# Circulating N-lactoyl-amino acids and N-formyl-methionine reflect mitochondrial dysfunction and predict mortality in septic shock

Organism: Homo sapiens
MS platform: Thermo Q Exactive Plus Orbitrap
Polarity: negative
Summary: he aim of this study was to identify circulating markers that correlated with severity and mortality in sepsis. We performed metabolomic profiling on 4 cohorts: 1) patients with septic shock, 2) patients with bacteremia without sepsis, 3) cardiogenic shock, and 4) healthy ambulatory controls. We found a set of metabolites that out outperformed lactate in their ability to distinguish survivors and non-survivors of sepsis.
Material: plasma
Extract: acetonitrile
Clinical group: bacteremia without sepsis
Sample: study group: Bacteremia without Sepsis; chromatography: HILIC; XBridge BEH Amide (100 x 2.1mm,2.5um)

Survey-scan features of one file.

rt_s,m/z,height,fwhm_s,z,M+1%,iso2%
123,353.018,5.8e4,6,-,-,-
123,80.914,5.2e4,10,-,-,-
123,476.931,5.1e4,5,-,-,-
123,291.010,4.7e4,18,-,-,-
123,233.155,3.8e4,101,-,-,-
123,242.970,3.7e4,8,-,-,-
124,167.852,3.0e5,19,-,-,-
124,181.842,2.8e5,17,-,-,-
124,303.681,2.7e5,17,-,-,-
124,224.763,2.6e5,20,-,-,-
124,301.683,2.1e5,18,-,-,-
124,171.848,1.4e5,19,-,-,-
124,885.550,1.4e5,8,1,56,-
124,299.685,7.0e4,17,-,-,-
124,426.997,6.8e4,7,-,-,-
124,578.018,6.7e4,6,-,-,-
124,425.000,5.9e4,6,-,-,-
124,145.041,5.6e4,41,-,-,-
124,80.893,4.8e4,13,-,-,-
124,293.008,4.7e4,18,-,-,-
124,329.658,4.3e4,12,-,-,-
124,586.335,3.1e4,14,-,-,-
125,220.767,1.6e5,19,-,-,-
125,574.970,1.0e5,7,-,-,-
125,243.766,9.3e4,14,-,-,-
125,451.307,7.0e4,28,-,-,-
125,576.968,6.4e4,6,-,-,-
125,245.764,5.4e4,14,-,-,-
125,241.768,5.3e4,14,-,-,-
125,80.941,4.8e4,16,-,-,-
125,197.155,4.8e4,29,-,-,-
125,332.033,3.7e4,13,-,-,-
125,317.099,3.1e4,10,-,-,-
125,576.020,3.1e4,5,-,-,-
126,248.768,1.9e5,17,-,-,-
126,572.973,5.7e4,7,-,-,-
126,566.984,4.4e4,14,-,-,-
126,374.082,4.0e4,20,-,-,-
126,316.960,3.6e4,11,-,-,-
126,174.907,3.3e4,14,-,-,-
126,141.923,2.9e4,11,-,-,-
127,160.843,7.5e5,11,-,-,-
127,169.850,4.1e5,20,-,-,-
127,162.841,3.4e5,12,-,-,-
127,115.004,3.4e5,12,-,-,-
127,205.901,2.3e5,11,-,-,-
127,177.870,1.5e5,10,-,-,-
127,178.847,1.1e5,17,-,-,-
127,861.550,8.1e4,10,1,53,-
127,200.797,6.5e4,12,-,-,-
127,266.919,3.8e4,14,-,-,-
127,264.921,3.7e4,12,-,-,-
127,485.191,3.3e4,10,-,-,-
127,112.041,3.0e4,20,-,-,-
129,184.823,6.5e5,12,-,-,-
129,180.827,6.2e5,12,-,-,-
129,158.845,3.7e5,11,-,-,-
129,179.844,2.9e5,17,-,-,-
129,298.686,1.7e5,12,-,-,-
129,203.903,1.4e5,10,-,-,-
129,375.605,1.3e5,14,-,-,-
129,198.799,1.2e5,12,-,-,-
129,216.898,1.1e5,12,-,-,-
129,207.899,1.1e5,12,-,-,-
129,373.607,9.9e4,13,-,-,-
129,246.770,8.3e4,18,-,-,-
129,561.207,7.9e4,12,-,-,-
129,294.690,7.4e4,11,-,-,-
129,563.205,6.4e4,12,-,-,-
129,678.158,5.8e4,12,-,-,-
129,114.986,5.4e4,12,-,-,-
129,463.080,4.8e4,10,-,-,-
129,473.209,4.4e4,8,-,-,-
129,461.082,4.1e4,10,-,-,-
129,343.995,3.9e4,65,-,-,-
129,228.954,3.4e4,12,-,-,-
129,471.212,3.4e4,10,-,-,-
129,835.533,3.0e4,6,-,-,-
130,337.004,4.1e5,12,1,11,95
130,218.896,2.0e5,13,-,-,-
130,296.689,1.8e5,12,-,-,-
130,600.268,1.6e5,16,1,30,99
130,564.986,1.3e5,14,-,-,-
130,465.180,1.2e5,18,-,-,-
130,220.894,1.1e5,12,-,-,-
130,300.683,9.4e4,12,-,-,-
130,602.284,8.2e4,14,-,-,-
130,562.989,7.9e4,13,-,-,-
130,179.868,7.7e4,8,-,-,-
130,196.801,5.6e4,12,-,-,-
130,415.054,5.3e4,14,-,-,-
130,477.150,5.1e4,12,-,-,-
130,233.932,4.8e4,10,-,-,-
130,417.053,4.7e4,14,-,-,-
130,833.519,4.0e4,8,-,-,-
130,176.905,3.6e4,13,-,-,-
130,207.051,3.5e4,32,-,-,-
130,397.223,3.5e4,22,-,-,-
130,252.764,3.2e4,16,-,-,-
130,235.930,3.1e4,6,-,-,-
131,574.252,6.2e5,14,1,28,107
131,72.993,4.2e5,17,-,-,-
131,100.004,2.7e5,14,-,-,-
131,598.252,2.3e5,14,1,28,78
131,250.766,1.4e5,18,-,-,-
131,176.850,1.4e5,17,-,-,-
131,604.282,1.2e5,14,1,33,-
131,606.012,1.1e5,13,-,-,-
131,256.098,9.4e4,26,-,-,-
131,377.603,8.1e4,13,-,-,-
131,175.872,7.6e4,10,-,-,-
131,226.761,6.0e4,19,-,-,-
131,479.147,5.6e4,10,-,-,-
131,622.252,5.3e4,13,-,-,-
131,510.253,4.8e4,22,-,-,-
131,562.004,4.4e4,14,-,-,-
131,330.035,4.2e4,13,-,-,-
131,118.911,3.7e4,18,-,-,-
131,358.874,3.5e4,6,-,-,-
131,160.922,3.5e4,12,-,-,-
131,244.982,3.2e4,10,-,-,-
131,431.016,3.2e4,6,-,-,-
131,425.082,3.1e4,14,-,-,-
131,104.026,3.0e4,43,-,-,-
131,487.189,3.0e4,12,-,-,-
131,391.026,2.9e4,6,-,-,-
131,371.609,2.9e4,12,-,-,-
132,562.970,2.1e5,13,1,23,32
132,133.066,1.8e5,19,-,-,-
132,529.181,1.5e5,14,1,29,95
132,560.972,1.2e5,14,1,22,-
132,127.040,8.0e4,22,-,-,-
132,257.078,7.4e4,13,-,-,-
132,182.840,7.2e4,17,-,-,-
132,526.085,6.6e4,29,-,-,-
132,604.015,6.5e4,11,-,-,-
132,437.149,5.7e4,28,-,-,-
132,608.010,4.3e4,11,-,-,-
132,548.991,4.1e4,7,-,-,-
132,442.054,3.7e4,16,-,-,-
132,110.025,3.5e4,42,-,-,-
132,142.923,3.3e4,13,-,-,-
132,162.020,3.1e4,13,-,-,-
133,189.004,1.9e5,17,-,-,-
133,388.982,1.6e5,12,1,19,108
133,122.033,1.0e5,19,-,-,-
133,564.003,6.0e4,14,-,-,-
133,268.930,4.6e4,14,-,-,-
133,624.247,4.4e4,11,-,-,-
133,226.956,3.8e4,11,-,-,-
133,565.994,3.3e4,10,-,-,-
133,444.052,3.3e4,14,-,-,-
135,467.196,2.8e5,17,1,25,-
135,151.051,1.1e5,12,-,-,-
135,584.384,8.2e4,29,-,-,-
135,161.009,6.7e4,14,-,-,-
135,405.265,6.1e4,23,-,-,-
135,390.997,5.8e4,12,-,-,-
135,485.059,5.8e4,26,-,-,-
135,246.966,5.2e4,8,-,-,-
135,211.073,5.1e4,11,-,-,-
135,270.928,4.6e4,14,-,-,-
135,140.986,4.4e4,18,-,-,-
135,484.077,4.0e4,10,-,-,-
135,218.046,3.6e4,24,-,-,-
135,120.909,3.4e4,19,-,-,-
135,528.309,2.9e4,14,-,-,-
136,449.255,1.4e5,29,-,-,-
136,526.218,1.1e5,10,1,25,96
136,483.062,1.0e5,24,-,-,-
136,564.350,9.1e4,24,-,-,-
136,91.056,8.1e4,12,-,-,-
136,113.061,7.9e4,19,-,-,-
136,392.995,6.2e4,11,-,-,-
136,131.065,5.2e4,16,-,-,-
136,305.187,5.1e4,19,-,-,-
136,255.968,4.8e4,11,-,-,-
136,253.970,4.4e4,12,-,-,-
136,566.347,4.4e4,29,-,-,-
136,622.373,4.1e4,10,-,-,-
136,436.284,2.9e4,12,-,-,-
137,254.623,7.3e5,20,2,29,-
137,561.331,4.0e5,25,1,27,-
137,221.118,1.8e5,20,1,17,-
137,111.020,1.6e5,14,-,-,-
137,321.003,1.4e5,10,-,-,-
137,113.036,1.2e5,12,-,-,-
137,553.335,9.4e4,21,-,-,-
137,105.038,7.7e4,18,-,-,-
137,244.968,7.1e4,8,-,-,-
137,539.337,6.5e4,23,-,-,-
137,482.078,6.4e4,26,-,-,-
137,576.331,5.6e4,20,-,-,-
137,504.309,5.5e4,26,-,-,-
137,163.897,4.0e4,5,-,-,-
137,165.894,3.4e4,6,-,-,-
137,131.121,3.3e4,11,-,-,-
137,307.677,3.2e4,16,-,-,-
138,319.005,1.8e5,8,-,-,-
138,580.326,1.4e5,13,1,35,-
138,106.044,1.1e5,16,-,-,-
138,257.734,8.4e4,5,-,-,-
138,194.997,8.3e4,18,-,-,-
138,117.071,8.2e4,19,-,-,-
138,259.732,5.9e4,5,-,-,-
138,597.361,5.2e4,14,-,-,-
138,535.315,5.0e4,22,-,-,-
138,153.023,3.7e4,10,-,-,-
138,204.818,3.5e4,7,-,-,-
138,78.959,3.1e4,12,-,-,-
139,134.895,5.7e5,8,-,-,-
139,174.044,2.6e5,26,-,-,-
139,136.892,1.8e5,7,-,-,-
139,124.040,1.0e5,19,-,-,-
139,135.895,7.2e4,6,-,-,-
139,173.036,6.2e4,29,-,-,-
139,167.046,6.1e4,13,-,-,-
139,620.357,4.8e4,12,-,-,-
141,167.083,1.7e5,12,-,-,-
141,540.331,1.5e5,26,1,27,-
141,135.045,1.0e5,19,-,-,-
141,216.124,6.9e4,13,-,-,-
141,198.114,3.5e4,8,-,-,-
141,276.994,3.2e4,8,-,-,-
141,564.331,3.1e4,13,-,-,-
141,100.041,2.9e4,11,-,-,-
142,478.295,7.4e5,22,1,25,-
142,556.326,5.2e5,13,-,-,-
142,480.310,4.3e5,22,1,26,-
142,524.278,3.5e5,22,1,33,-
142,552.331,3.0e5,24,-,-,-
142,538.335,3.0e5,25,-,-,-
142,309.055,2.9e5,17,1,15,-
142,596.357,1.6e5,13,-,-,-
142,178.815,1.4e5,10,-,-,-
142,530.302,1.4e5,12,1,30,32
142,526.294,1.2e5,16,1,27,-
142,183.027,1.1e5,14,-,-,-
142,239.079,1.0e5,10,-,-,-
142,502.296,9.9e4,19,1,48,-
142,409.236,8.6e4,12,-,-,-
142,176.817,8.2e4,10,-,-,-
142,180.813,7.1e4,8,-,-,-
142,199.109,5.8e4,10,-,-,-
142,125.900,5.6e4,10,-,-,-
142,181.054,5.4e4,12,-,-,-
142,139.051,4.1e4,15,-,-,-
142,509.041,3.9e4,39,-,-,-
142,277.052,3.9e4,9,-,-,-
142,636.350,3.6e4,17,-,-,-
142,162.056,3.4e4,16,-,-,-
142,120.057,3.4e4,52,-,-,-
142,558.332,3.2e4,11,-,-,-
142,228.161,3.0e4,12,-,-,-
143,174.056,7.3e5,20,1,11,-
143,130.066,4.7e5,17,-,-,-
143,481.046,1.5e5,29,1,24,62
143,160.040,1.2e5,14,-,-,-
143,275.056,1.2e5,9,-,-,-
143,383.198,9.2e4,14,1,29,-
143,194.046,8.3e4,18,-,-,-
143,265.065,6.0e4,13,-,-,-
143,193.035,6.0e4,28,-,-,-
143,510.073,4.9e4,31,-,-,-
143,241.075,4.9e4,10,-,-,-
143,540.366,4.5e4,25,-,-,-
143,578.247,4.0e4,50,-,-,-
143,213.074,3.8e4,13,-,-,-
143,223.134,3.8e4,21,-,-,-
143,175.047,3.5e4,11,-,-,-
143,491.240,3.2e4,10,-,-,-
143,244.932,3.0e4,15,-,-,-
143,103.957,2.9e4,16,-,-,-
145,143.021,3.1e4,39,-,-,-
147,180.013,3.4e5,13,-,-,-
147,526.315,1.2e5,26,1,31,-
147,498.263,9.0e4,21,-,-,-
147,311.071,7.3e4,26,-,-,-
147,260.064,5.3e4,7,-,-,-
147,205.010,3.0e4,7,-,-,-
147,398.104,2.9e4,6,-,-,-
147,167.837,2.9e4,7,-,-,-
148,158.871,4.7e4,10,-,-,-
148,160.868,3.3e4,9,-,-,-
149,116.973,4.3e4,7,-,-,-
150,477.282,3.1e5,23,-,-,-
150,98.967,1.2e5,20,-,-,-
150,263.044,8.4e4,10,-,-,-
150,534.251,6.6e4,11,-,-,-
150,131.077,6.5e4,14,-,-,-
150,277.156,4.9e4,20,-,-,-
150,337.120,4.4e4,15,-,-,-
150,371.105,3.4e4,7,-,-,-
150,255.160,3.1e4,17,-,-,-
152,145.051,4.8e5,10,1,7,-
152,512.269,3.4e5,11,1,33,-
152,236.093,2.1e5,13,1,16,-
152,85.066,1.9e5,22,-,-,-
152,256.629,1.3e5,9,2,27,-
152,175.985,1.1e5,9,-,-,-
152,169.123,9.4e4,23,-,-,-
152,227.093,6.1e4,14,-,-,-
152,173.046,5.7e4,30,-,-,-
152,122.976,5.0e4,25,-,-,-
152,303.172,4.8e4,18,-,-,-
152,558.281,3.5e4,6,-,-,-
153,89.025,6.9e5,55,-,-,-
153,452.279,4.6e5,22,1,26,-
153,199.134,3.7e5,19,1,10,-
153,179.038,1.8e5,53,-,-,-
153,192.067,1.7e5,13,-,-,-
153,213.086,1.5e5,8,-,-,-
153,469.227,1.3e5,10,1,33,-
153,287.612,1.3e5,9,-,-,-
153,143.071,1.2e5,13,-,-,-
153,450.263,1.0e5,25,1,29,-
153,175.098,9.3e4,19,-,-,-
153,195.115,7.9e4,11,-,-,-
153,182.989,7.7e4,14,-,-,-
153,474.263,7.6e4,13,-,-,-
153,102.020,7.4e4,19,-,-,-
153,227.067,7.3e4,9,-,-,-
153,175.051,6.9e4,25,-,-,-
153,181.051,6.6e4,14,-,-,-
153,156.001,6.3e4,30,-,-,-
153,330.099,6.3e4,9,-,-,-
153,433.281,5.5e4,22,-,-,-
153,262.955,5.2e4,12,-,-,-
153,201.077,5.0e4,15,-,-,-
153,258.044,4.7e4,11,-,-,-
153,503.323,4.2e4,30,-,-,-
153,135.097,3.7e4,12,-,-,-
153,230.013,3.6e4,7,-,-,-
153,169.051,3.6e4,14,-,-,-
153,227.129,3.6e4,16,-,-,-
153,147.066,3.5e4,8,-,-,-
153,343.140,3.5e4,17,-,-,-
153,143.083,3.4e4,5,-,-,-
153,180.067,3.2e4,13,-,-,-
153,184.000,3.0e4,5,-,-,-
153,185.046,2.8e4,9,-,-,-
154,206.082,7.8e5,14,1,13,-
154,76.970,5.4e5,10,-,-,-
154,209.046,4.2e5,11,-,-,-
154,103.015,3.4e5,9,-,-,-
154,99.007,3.3e5,14,-,-,-
154,176.984,3.2e5,11,-,-,-
154,154.947,2.8e5,10,-,-,-
154,117.929,2.8e5,16,-,-,-
154,328.162,2.4e5,10,2,42,-
154,471.242,2.3e5,11,1,29,-
154,95.980,2.2e5,10,-,-,-
154,181.010,2.0e5,11,-,-,-
154,268.029,1.9e5,11,-,-,-
154,218.031,1.9e5,15,-,-,-
154,134.973,1.7e5,11,-,-,-
154,285.207,1.7e5,12,1,20,-
154,232.979,1.6e5,10,-,-,-
154,88.004,1.3e5,10,-,-,-
154,183.030,1.3e5,9,-,-,-
154,174.955,1.3e5,10,-,-,-
154,246.981,1.2e5,10,-,-,-
154,254.961,1.2e5,10,-,-,-
154,403.140,1.1e5,19,-,-,-
154,159.066,1.1e5,14,-,-,-
154,106.059,1.1e5,11,-,-,-
154,283.192,1.1e5,15,-,-,-
154,278.990,1.0e5,6,-,-,-
154,341.170,1.0e5,9,2,55,-
154,315.136,9.9e4,14,-,-,-
154,199.098,9.6e4,13,-,-,-
154,191.002,9.5e4,9,-,-,-
154,389.092,9.2e4,11,-,-,-
154,295.112,9.2e4,9,-,-,-
154,232.925,7.7e4,11,-,-,-
154,200.986,7.1e4,10,-,-,-
154,197.093,7.1e4,14,-,-,-
154,186.077,7.0e4,14,-,-,-
154,199.007,7.0e4,15,-,-,-
154,138.986,7.0e4,13,-,-,-
154,265.108,6.4e4,11,-,-,-
154,223.020,6.2e4,11,-,-,-
154,128.010,6.2e4,14,-,-,-
154,181.087,6.1e4,12,-,-,-
154,286.974,6.1e4,19,-,-,-
154,270.131,6.0e4,10,-,-,-
154,141.056,5.9e4,13,-,-,-
154,497.276,5.9e4,20,-,-,-
154,182.028,5.9e4,24,-,-,-
154,448.333,5.8e4,6,-,-,-
154,108.022,5.7e4,17,-,-,-
154,179.035,5.6e4,14,-,-,-
154,190.051,5.3e4,11,-,-,-
154,319.192,5.1e4,12,-,-,-
154,187.061,4.8e4,16,-,-,-
154,511.219,4.7e4,17,-,-,-
154,448.275,4.7e4,12,-,-,-
154,130.059,4.5e4,9,-,-,-
154,600.229,4.4e4,17,-,-,-
154,185.082,4.3e4,11,-,-,-
